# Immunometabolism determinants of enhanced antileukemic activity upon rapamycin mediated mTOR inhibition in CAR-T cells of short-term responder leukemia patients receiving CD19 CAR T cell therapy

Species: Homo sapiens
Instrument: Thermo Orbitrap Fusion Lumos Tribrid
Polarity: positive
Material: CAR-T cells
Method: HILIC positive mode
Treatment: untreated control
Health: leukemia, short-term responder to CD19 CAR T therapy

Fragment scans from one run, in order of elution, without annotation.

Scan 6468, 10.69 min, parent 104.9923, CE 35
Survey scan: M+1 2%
          MZ       height
     44.1273         0.09
     50.7255         0.27
     54.7904         0.08
     63.6423         0.08
     64.0156         1.00
     75.9652         0.07
     76.8146         0.07
     80.0153         0.08
     80.4276         0.07
     82.4228         0.07
     99.2723         0.07

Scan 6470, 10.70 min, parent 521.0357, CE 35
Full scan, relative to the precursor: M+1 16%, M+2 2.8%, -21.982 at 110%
          MZ       height
    189.0046         1.00
    190.0079         0.02
    355.0197         0.06
    521.0346         0.08

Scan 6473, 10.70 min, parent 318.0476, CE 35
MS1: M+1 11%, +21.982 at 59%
          MZ       height
     62.9815         0.05
    167.0225         0.05
    189.0046         1.00
    190.0079         0.01

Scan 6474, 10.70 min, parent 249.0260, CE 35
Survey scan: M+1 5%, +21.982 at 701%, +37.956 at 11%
          MZ       height
     62.9815         0.70
    167.0226         1.00
    189.0046         0.63

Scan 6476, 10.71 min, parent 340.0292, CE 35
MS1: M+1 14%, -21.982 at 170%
          MZ       height
     62.9815         0.01
    189.0047         1.00
    190.0080         0.01
    340.0296         0.03

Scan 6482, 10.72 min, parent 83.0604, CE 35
          MZ       height
     42.0337         1.00

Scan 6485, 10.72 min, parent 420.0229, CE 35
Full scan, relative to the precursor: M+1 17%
          MZ       height
     99.0877         0.02
    104.9921         0.31
    120.0952         0.02
    123.0975         0.02
    157.8049         0.02
    174.0136         0.99
    175.0349         0.02
    186.9951         0.11
    189.0045         0.04
    191.8277         0.02
    195.9953         1.00
    196.9992         0.04
    214.0060         0.25
    215.0403         0.03
    256.0164         0.23
    268.9985         0.03
    271.0090         0.03
    277.9984         0.64
    279.0017         0.02
    296.0092         0.05
    320.7669         0.02
    338.0194         0.13
    343.9272         0.02

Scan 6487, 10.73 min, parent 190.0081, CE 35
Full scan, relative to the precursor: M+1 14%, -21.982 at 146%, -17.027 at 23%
          MZ       height
     40.8637         0.34
     44.2504         0.32
     49.3028         0.30
     50.2629         0.36
     50.7254         1.00
     62.9816         0.53
     64.2483         0.38
     72.8630         0.38
     77.2186         0.35
     77.8598         0.33
     81.6598         0.37
     98.2936         0.32
     98.6577         0.39
    120.6439         0.39
    157.3921         0.39
    178.2888         0.53
    185.6165         0.39

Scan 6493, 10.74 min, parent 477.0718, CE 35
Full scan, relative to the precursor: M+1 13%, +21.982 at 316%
          MZ       height
     59.0602         0.10
     62.9815         0.09
    102.1180         0.04
    189.0046         1.00
    355.0201         0.87
    356.0198         0.04
    377.2034         0.03

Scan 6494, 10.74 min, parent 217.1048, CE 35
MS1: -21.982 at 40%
          MZ       height
     46.9604         0.08
     62.9817         0.08
    133.8711         0.10
    217.1042         1.00

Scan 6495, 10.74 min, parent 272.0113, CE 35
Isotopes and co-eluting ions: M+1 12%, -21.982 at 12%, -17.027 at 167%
          MZ       height
     62.9816         0.23
    104.9922         0.23
    109.8486         0.10
    130.0872         0.12
    189.0044         0.61
    190.0081         1.00
    194.8579         0.13

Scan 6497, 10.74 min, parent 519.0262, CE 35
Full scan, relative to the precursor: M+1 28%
          MZ       height
    128.9534         0.09
    186.9919         0.01
    187.9987         0.02
    189.0046         0.56
    190.0083         0.03
    191.0093         0.03
    196.9447         0.01
    228.9974         0.01
    271.0078         0.06
    273.0125         0.04
    294.9687         0.03
    353.0086         0.01
    355.0198         1.00
    356.0233         0.04
    376.9722         0.02
    437.0225         0.11

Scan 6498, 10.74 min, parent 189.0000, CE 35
          MZ       height
     62.9816         1.00
    139.1409         0.19
    167.0436         0.19
    167.9996         0.18
    174.1626         0.20

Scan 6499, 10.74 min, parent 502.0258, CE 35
          MZ       height
     59.0603         0.03
     61.9701         0.01
     70.9199         0.01
    104.9922         0.21
    169.9858         0.03
    170.1003         0.02
    174.0137         0.63
    175.0170         0.02
    186.9953         0.12
    189.0048         0.08
    195.9956         1.00
    196.9991         0.02
    198.1741         0.02
    214.0062         0.05
    256.0167         0.18
    257.0542         0.03
    268.9984         0.04
    269.8337         0.01
    271.0076         0.02
    277.9987         0.77
    279.0016         0.03
    296.0096         0.03
    338.0196         0.28
    350.9953         0.03
    355.0197         0.04
    360.0013         0.12
    364.3553         0.01
    442.0067         0.02

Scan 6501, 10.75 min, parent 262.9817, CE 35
          MZ       height
     62.9815         0.19
     76.0025         0.15
     85.0729         0.15
     87.0390         0.15
     87.0457         0.17
    104.9884         0.13
    104.9921         0.67
    116.0704         1.00
    116.0743         0.18
    174.0190         0.18
    180.9781         0.16
    202.0142         0.24
    228.1428         0.15
    245.0560         0.28
    245.7482         0.16

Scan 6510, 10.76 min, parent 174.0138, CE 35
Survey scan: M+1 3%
          MZ       height
     50.7247         1.00
     50.7259         0.63
     51.2092         0.46
     54.7177         0.42
     58.3111         0.47
     66.5588         0.47
     68.1948         0.45
     70.1068         0.45
     72.8639         0.43
     85.9269         0.40
    108.7572         0.54
    113.8487         0.42
    120.4125         0.46
    150.3369         0.40

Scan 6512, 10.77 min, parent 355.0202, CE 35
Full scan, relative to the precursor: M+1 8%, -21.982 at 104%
          MZ       height
     62.9816         0.06
     73.0467         0.05
     91.0572         0.07
     99.9473         0.03
    128.9536         0.06
    161.0365         0.04
    189.0046         1.00
    191.0093         0.05
    191.0289         0.04
    207.1841         0.03
    324.1475         0.04
    355.0203         0.14

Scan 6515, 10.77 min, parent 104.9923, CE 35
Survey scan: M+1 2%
          MZ       height
     64.0156         1.00
     73.9399         0.06
     75.0731         0.08
     99.0750         0.06

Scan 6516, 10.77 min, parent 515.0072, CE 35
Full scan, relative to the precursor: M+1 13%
          MZ       height
     59.0604         0.02
    104.9923         0.23
    105.9957         0.02
    106.9965         0.03
    128.9535         0.18
    186.9956         0.14
    187.9988         0.04
    189.0050         1.00
    190.0083         0.03
    268.9987         0.14
    270.0025         0.04
    271.0078         0.84
    272.0110         0.02
    292.9603         0.05
    353.0111         0.19
    354.0146         0.02
    435.0142         0.05

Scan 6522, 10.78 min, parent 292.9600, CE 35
          MZ       height
     62.9816         0.03
    128.9533         1.00
    170.1002         0.03
    255.0090         0.01

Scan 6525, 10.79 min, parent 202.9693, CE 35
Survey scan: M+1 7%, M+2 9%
          MZ       height
     58.0649         0.46
     62.9816         0.68
     89.0923         0.38
    100.1120         0.79
    142.1588         1.00

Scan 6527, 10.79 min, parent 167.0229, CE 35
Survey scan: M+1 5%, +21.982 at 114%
          MZ       height
     44.0493         0.44
     62.9815         1.00
     63.9296         0.09
     90.9771         0.09
     92.0257         0.09
     93.0342         0.09
    104.0573         0.24
    119.9826         0.10
    121.0839         0.77
    121.8752         0.09
    126.0216         0.40
    126.1362         0.15
    167.0224         0.12

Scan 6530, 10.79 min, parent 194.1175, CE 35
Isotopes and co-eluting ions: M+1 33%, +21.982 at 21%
          MZ       height
     44.0039         0.02
     58.0649         0.58
     59.0729         0.04
     85.9400         0.02
     95.0491         0.03
    107.0489         0.82
    135.0438         1.00
    140.8451         0.02
    159.9893         0.02
    194.1172         0.30

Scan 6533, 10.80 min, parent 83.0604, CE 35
          MZ       height
     42.0337         1.00

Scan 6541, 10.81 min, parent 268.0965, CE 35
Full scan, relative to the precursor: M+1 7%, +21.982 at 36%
          MZ       height
     46.0255         0.03
     46.0653         0.03
     70.0650         0.07
     82.1142         0.04
     89.0707         0.04
    102.8672         0.04
    104.9921         1.00
    179.9362         0.04
    180.0324         0.17
    198.7924         0.04
    203.1984         0.04
    239.1491         0.04

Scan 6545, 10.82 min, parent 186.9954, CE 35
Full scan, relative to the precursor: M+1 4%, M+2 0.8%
          MZ       height
    104.9921         1.00

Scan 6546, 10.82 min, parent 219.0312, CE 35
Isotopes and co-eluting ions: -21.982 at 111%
          MZ       height
     62.9816         0.17
    144.9198         0.08
    212.0784         0.09
    219.0311         1.00

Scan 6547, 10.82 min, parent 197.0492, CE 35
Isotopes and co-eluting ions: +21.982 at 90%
          MZ       height
     58.9603         0.07
     62.9816         0.64
    134.0454         0.10
    179.0383         0.12
    197.0491         1.00

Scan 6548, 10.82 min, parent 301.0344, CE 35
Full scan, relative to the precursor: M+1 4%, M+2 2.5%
          MZ       height
     59.0603         0.01
    219.0311         1.00

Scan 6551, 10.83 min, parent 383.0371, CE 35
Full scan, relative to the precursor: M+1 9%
          MZ       height
    189.0046         0.02
    219.0311         1.00
    301.0341         0.16
